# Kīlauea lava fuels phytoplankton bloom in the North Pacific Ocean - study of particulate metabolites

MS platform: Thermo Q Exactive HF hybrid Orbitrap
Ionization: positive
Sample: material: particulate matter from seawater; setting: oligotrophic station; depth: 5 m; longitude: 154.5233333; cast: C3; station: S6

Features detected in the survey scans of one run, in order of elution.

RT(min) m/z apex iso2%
11.10 199.988 4.5e5 -
11.10 124.041 1.2e5 -
11.10 102.041 5.9e4 -
11.10 122.557 3.7e4 -
11.10 144.995 3.5e4 -
11.12 131.035 3.9e4 -
11.12 222.616 5.0e4 -
11.15 144.995 4.8e4 -
11.15 102.092 8.6e4 -
11.15 125.045 5.3e4 -
11.16 156.991 1.3e5 -
11.16 163.001 3.6e4 -
11.17 211.984 1.5e5 -
11.17 201.011 5.3e4 -
11.18 111.538 4.1e4 -
11.20 124.041 1.0e5 -
11.20 172.956 4.3e5 -
11.21 156.991 1.1e5 -
11.22 114.017 4.8e4 -
11.22 131.035 4.1e4 -
11.22 199.988 4.4e5 -
11.23 111.522 3.4e4 -
11.24 144.994 4.3e4 -
11.25 124.041 1.1e5 -
11.25 122.557 4.5e4 -
11.25 102.027 7.5e4 -
11.25 299.258 6.6e4 -
11.25 144.971 5.0e4 -
11.26 111.541 2.3e5 -
11.26 102.092 9.9e4 -
11.29 111.522 3.9e4 -
11.29 199.988 4.1e5 -
11.29 131.035 4.2e4 -
11.30 188.563 1.3e5 -
11.30 156.991 1.2e5 -
11.30 222.615 5.3e4 -
11.33 188.563 1.4e5 -
11.33 452.395 5.4e4 -
11.35 102.092 1.1e5 -
11.35 102.042 6.1e4 -
11.35 122.557 4.4e4 -
11.36 111.021 3.8e5 -
11.36 408.368 9.5e4 -
11.36 391.342 9.3e4 -
11.36 413.324 5.3e4 -
11.36 199.988 4.2e5 -
11.37 197.020 5.2e4 -
11.38 309.908 1.1e5 -
11.38 364.342 6.7e4 -
11.39 111.521 3.3e4 -
11.40 188.563 1.2e5 -
11.40 369.298 6.2e4 -
11.40 131.035 3.6e4 -
11.40 144.996 3.7e4 -
11.41 111.538 4.1e4 -
11.41 209.077 5.4e4 -
11.42 403.233 3.5e4 -
11.43 124.041 1.2e5 -
11.43 130.522 1.0e5 -
11.43 197.020 4.1e4 -
11.44 156.991 1.0e5 -
11.44 327.337 3.4e4 -
11.45 111.522 3.5e4 -
11.45 199.988 4.4e5 -
11.45 156.991 1.1e5 -
11.46 369.125 3.5e4 -
11.47 111.021 3.9e5 -
11.47 144.996 4.7e4 -
11.48 215.980 2.8e5 -
11.48 124.041 1.1e5 -
11.50 246.659 1.8e5 -
11.50 331.284 1.3e5 -
11.51 226.146 9.8e4 -
11.51 313.274 7.9e4 -
11.51 415.237 4.6e4 -
11.51 304.300 3.5e4 -
11.51 304.690 3.3e4 -
11.51 199.014 1.5e5 -
11.51 197.020 5.6e4 -
11.51 111.538 3.5e4 -
11.52 111.522 5.0e4 -
11.52 144.971 4.7e4 -
11.52 122.539 4.7e4 -
11.52 218.157 4.0e4 -
11.53 103.956 2.2e5 -
11.53 466.411 4.2e4 -
11.54 449.384 4.5e4 -
11.57 199.988 4.1e5 -
11.57 111.541 2.3e5 -
11.57 102.092 1.0e5 -
11.58 211.988 7.2e4 -
11.59 215.089 9.6e4 -
11.59 188.563 1.6e5 -
11.60 123.551 9.7e4 -
11.60 197.020 4.9e4 -
11.60 131.035 4.5e4 -
11.60 448.291 3.2e4 -
11.62 190.058 3.4e4 -
11.62 111.021 4.0e5 -
11.62 109.524 4.3e4 -
11.63 105.045 9.5e4 -
11.64 98.512 2.9e5 -
11.64 111.522 3.6e4 -
11.65 209.077 6.7e4 -
11.65 324.326 5.9e4 -
11.65 95.050 1.1e5 -
11.66 214.986 5.7e4 -
11.66 156.991 1.1e5 -
11.66 334.872 3.9e4 -
11.67 102.027 6.7e4 -
11.67 115.958 4.7e4 -
11.67 144.970 4.7e4 -
11.67 122.538 4.5e4 -
11.67 111.020 2.7e5 -
11.68 102.092 1.0e5 -
11.68 102.041 6.3e4 -
11.68 222.613 5.5e4 -
11.68 122.557 4.1e4 -
11.68 115.060 3.2e4 -
11.69 144.994 4.5e4 -
11.69 124.041 9.4e4 -
11.69 111.023 3.4e4 -
11.70 392.830 3.6e4 -
11.70 102.092 9.8e4 -
11.71 256.263 3.0e5 -
11.71 284.295 4.2e4 -
11.73 197.020 5.0e4 -
11.75 124.041 9.7e4 -
11.75 448.291 4.6e4 -
11.75 111.522 3.5e4 -
11.76 122.538 4.4e4 -
11.76 213.983 8.6e5 -
11.76 199.988 4.2e5 -
11.76 130.533 3.4e5 -
11.77 507.426 5.6e4 -
11.77 459.253 4.8e4 -
11.77 131.035 3.9e4 -
11.77 111.538 3.9e4 -
11.77 478.276 3.7e4 -
11.77 251.047 5.6e4 -
11.77 524.452 4.3e4 -
11.77 112.037 3.2e4 -
11.79 476.279 3.3e5 -
11.79 441.242 1.8e5 11
11.80 481.235 7.3e4 -
11.80 504.311 6.3e4 -
11.80 144.971 4.5e4 -
11.80 144.996 4.1e4 -
11.81 111.541 2.3e5 -
11.81 102.027 5.8e4 -
11.81 102.092 9.5e4 -
11.82 188.563 9.7e4 -
11.83 124.041 1.0e5 -
11.83 111.522 4.9e4 -
11.83 111.538 3.7e4 -
11.84 102.092 8.9e4 -
11.85 95.050 7.5e4 -
11.86 111.021 3.8e5 -
11.86 199.988 3.7e5 -
11.87 143.060 2.9e5 -
11.87 199.988 3.8e5 -
11.87 358.368 6.4e4 -
11.87 144.995 4.5e4 -
11.87 122.557 4.5e4 -
11.88 131.035 3.8e4 -
11.90 188.563 1.0e5 -
11.90 102.092 9.0e4 -
11.91 420.332 6.3e5 3
11.91 448.363 4.8e4 -
11.91 122.558 3.5e4 -
11.91 171.138 3.3e5 -
11.91 403.306 2.4e5 -
11.92 95.050 7.6e4 -
11.92 111.021 3.7e5 -
11.92 409.314 4.1e4 -
11.93 340.321 8.9e4 -
11.93 124.041 9.8e4 -
11.94 282.279 2.8e5 -
11.95 156.991 1.2e5 -
11.96 102.027 6.2e4 -
11.96 111.538 4.1e4 -
11.97 131.534 6.9e5 -
11.97 112.018 3.6e5 -
11.97 132.531 2.8e5 -
11.97 303.884 1.1e5 -
11.97 132.035 7.8e4 -
11.97 111.522 6.9e4 -
11.97 190.983 6.7e4 -
11.97 101.769 3.3e4 -
11.97 133.033 3.2e4 -
11.98 122.557 4.6e4 -
11.99 156.991 1.8e5 -
11.99 303.884 1.3e5 -
11.99 188.563 1.2e5 -
11.99 535.839 1.2e5 -
11.99 228.933 9.9e4 -
11.99 494.812 8.1e4 -
11.99 170.469 7.3e4 -
11.99 565.468 3.4e4 -
11.99 113.518 3.2e4 -
